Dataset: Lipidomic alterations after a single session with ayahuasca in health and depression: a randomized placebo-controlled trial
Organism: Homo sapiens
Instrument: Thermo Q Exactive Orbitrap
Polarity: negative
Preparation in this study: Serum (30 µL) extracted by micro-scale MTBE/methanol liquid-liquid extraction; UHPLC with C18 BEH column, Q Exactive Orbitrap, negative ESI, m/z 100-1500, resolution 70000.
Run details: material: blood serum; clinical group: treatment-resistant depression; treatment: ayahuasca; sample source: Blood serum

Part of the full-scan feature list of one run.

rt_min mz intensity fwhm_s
11.02 654.580 5.2e5 5
11.02 746.514 4.5e5 5
11.03 609.386 8.7e5 19
11.04 717.713 9.3e5 10
11.08 198.048 6.2e5 80
11.09 535.546 7.4e5 10
11.10 197.049 1.2e7 139
11.10 1039.528 6.1e5 16
11.11 907.562 7.5e5 17
11.11 773.597 7.4e5 6
11.11 913.557 6.0e5 15
11.12 389.273 1.4e6 5
11.12 549.561 8.5e5 6
11.12 749.553 4.9e5 6
11.14 856.561 2.6e6 17
11.15 759.760 7.8e5 9
11.15 1041.529 5.1e5 14
11.15 1040.532 4.5e5 15
11.16 908.565 5.8e5 19
11.17 858.566 9.3e5 16
11.21 853.591 9.9e6 15
11.21 793.567 1.3e6 14
11.21 935.594 8.8e5 14
11.21 577.593 7.6e5 6
11.21 129.092 7.6e5 214
11.21 979.561 5.7e5 12
11.22 829.547 4.0e6 16
11.22 985.597 8.6e5 15
11.22 930.605 6.1e5 12
11.22 701.594 5.0e5 14
11.23 591.609 6.2e5 9
11.26 198.052 6.4e5 100
11.26 867.607 5.3e5 13
11.27 986.599 7.5e5 14
11.28 928.599 1.2e6 13
11.29 199.046 4.6e5 52
11.30 925.630 4.6e6 16
11.30 865.607 9.9e5 17
11.30 895.638 7.9e5 10
11.30 722.514 6.5e5 11
11.30 801.807 4.7e5 9
11.32 775.613 6.0e7 18
11.32 778.588 1.2e7 22
11.32 751.569 8.8e6 17
11.32 761.598 2.0e6 19
11.32 901.586 1.7e6 16
11.32 829.585 1.6e6 14
11.32 715.586 1.5e6 19
11.32 748.529 5.2e5 11
11.32 979.603 4.8e5 14
11.32 806.618 4.6e5 19
11.33 803.644 1.6e6 16
11.33 633.655 6.1e5 9
11.33 619.640 5.6e5 8
11.33 858.617 5.4e5 19
11.36 716.588 9.9e5 14
11.36 830.587 9.8e5 12
11.36 857.615 9.3e5 13
11.36 841.590 5.1e5 14
11.41 699.615 4.8e5 21
11.42 661.687 5.6e5 7
11.44 137.027 8.3e5 7
11.47 675.702 4.8e5 9
11.56 393.268 7.7e5 93
11.65 475.255 4.6e5 85
11.68 421.299 1.0e6 109
11.70 299.150 7.3e5 103
11.71 275.150 4.9e5 96
11.74 124.991 9.0e6 57
11.74 421.203 5.8e5 95
11.80 171.103 1.6e6 124
11.80 243.124 8.9e5 92
11.80 279.039 8.7e5 142
11.80 343.176 4.6e5 82
11.81 423.384 6.6e5 78
11.81 297.280 5.8e5 83
11.81 169.087 5.4e5 126
11.81 178.124 5.3e5 51
11.81 211.134 4.9e5 12
11.81 253.217 4.8e5 90
11.82 201.113 8.3e5 112
11.82 137.027 6.8e5 41
11.82 301.166 5.1e5 80
11.83 281.249 1.0e6 96
11.83 155.071 7.6e5 117
11.86 315.145 8.3e5 124
11.86 431.229 5.9e5 85
11.86 331.176 5.6e5 67
11.87 227.202 2.9e6 108
11.87 287.114 4.6e5 38
11.88 192.139 5.0e5 72
11.89 683.595 8.0e5 70
11.89 359.171 6.3e5 102
11.89 227.165 5.0e5 106
11.89 361.187 4.9e5 76
11.89 381.262 4.9e5 106
11.92 297.243 2.0e6 103
11.92 113.061 5.3e5 112
11.92 187.098 4.6e5 108
11.94 331.140 6.2e5 101
11.94 415.234 5.8e5 105
11.95 327.254 6.7e5 83
11.95 299.186 5.6e5 78
11.95 375.203 5.4e5 84
11.97 375.166 4.8e5 88
11.98 271.228 5.8e5 76
11.98 243.160 5.1e5 97
11.99 337.236 1.3e6 128
12.00 124.991 9.2e6 17
12.00 365.267 1.6e6 141
12.00 269.249 1.6e6 92
12.00 381.337 7.9e5 93
12.00 379.155 5.6e5 111
12.00 325.311 5.1e5 65
12.00 317.197 4.9e5 91
12.01 333.156 5.0e5 91
12.04 293.176 1.7e6 107
12.04 359.208 4.6e5 80
12.05 199.170 2.0e6 122
12.05 259.155 5.6e5 99
12.06 283.264 1.9e7 116
12.06 255.233 1.5e7 114
12.06 241.217 2.6e6 98
12.06 313.165 9.5e5 116
12.06 389.182 5.2e5 91
12.06 298.247 5.0e5 71
12.06 227.129 4.5e5 87
12.07 339.290 1.0e6 92
12.07 185.155 9.3e5 116
12.07 373.187 7.6e5 84
12.07 369.301 7.0e5 34
12.07 401.218 6.0e5 93
12.07 339.327 4.9e5 74
12.07 225.113 4.8e5 76
12.09 329.161 7.0e5 98
12.09 445.244 4.7e5 83
12.10 299.259 3.0e6 116
12.11 213.150 1.7e6 99
12.11 327.180 8.2e5 105
12.11 285.207 5.6e5 95
12.12 124.991 9.6e6 4
12.12 284.268 3.4e6 122
12.12 417.212 1.0e6 107
12.12 269.212 8.3e5 92
12.12 257.140 7.6e5 106
12.12 345.156 6.0e5 100
12.12 341.196 5.9e5 83
12.12 185.118 5.7e5 96
12.13 185.082 6.8e5 126
12.13 228.205 5.1e5 99
12.15 283.192 6.2e5 101
12.17 255.197 1.6e6 100
12.18 289.129 4.6e5 113
12.19 387.203 5.7e5 96
12.21 215.092 1.2e6 110
12.21 242.176 5.3e5 122
12.22 185.028 1.7e6 111
12.22 199.098 6.9e5 121
12.23 339.200 7.3e6 114
12.23 201.077 4.9e5 113
12.24 207.012 1.8e6 109
12.24 407.187 1.1e6 126
12.24 357.192 6.0e5 101
12.24 186.114 5.4e5 114
12.26 312.172 2.5e6 108
12.26 393.171 1.2e6 129
12.26 317.160 8.6e5 97
12.26 241.145 5.8e5 99
12.26 311.296 5.4e5 78
12.26 403.197 5.0e5 93
12.27 242.221 4.9e5 59
12.28 241.108 9.3e5 120
12.28 271.119 6.3e5 128
12.36 239.096 9.4e5 95
12.36 413.221 4.7e5 105
12.39 659.550 8.4e5 107
12.40 124.991 1.1e7 22
12.40 213.186 1.2e6 102
12.40 298.157 9.6e5 108
12.40 226.145 5.3e5 93
12.42 325.184 1.3e7 127
12.44 311.169 1.4e7 115
12.44 297.153 5.7e6 116
12.44 353.137 4.5e5 62
12.45 217.108 6.0e5 110
12.46 265.148 2.2e6 103
12.46 255.124 4.7e5 99
12.51 273.135 8.4e5 116
12.57 112.986 4.4e6 169
12.58 139.007 1.4e6 106
12.58 257.103 5.1e5 126
12.59 129.056 1.0e6 121
12.59 126.987 5.8e5 106
12.64 124.991 1.1e7 38
12.64 686.569 8.5e5 25
12.71 326.188 2.6e6 105
12.71 143.071 7.0e5 140
12.71 405.268 6.6e5 80
12.79 248.080 6.1e5 91
12.92 497.167 4.7e5 76
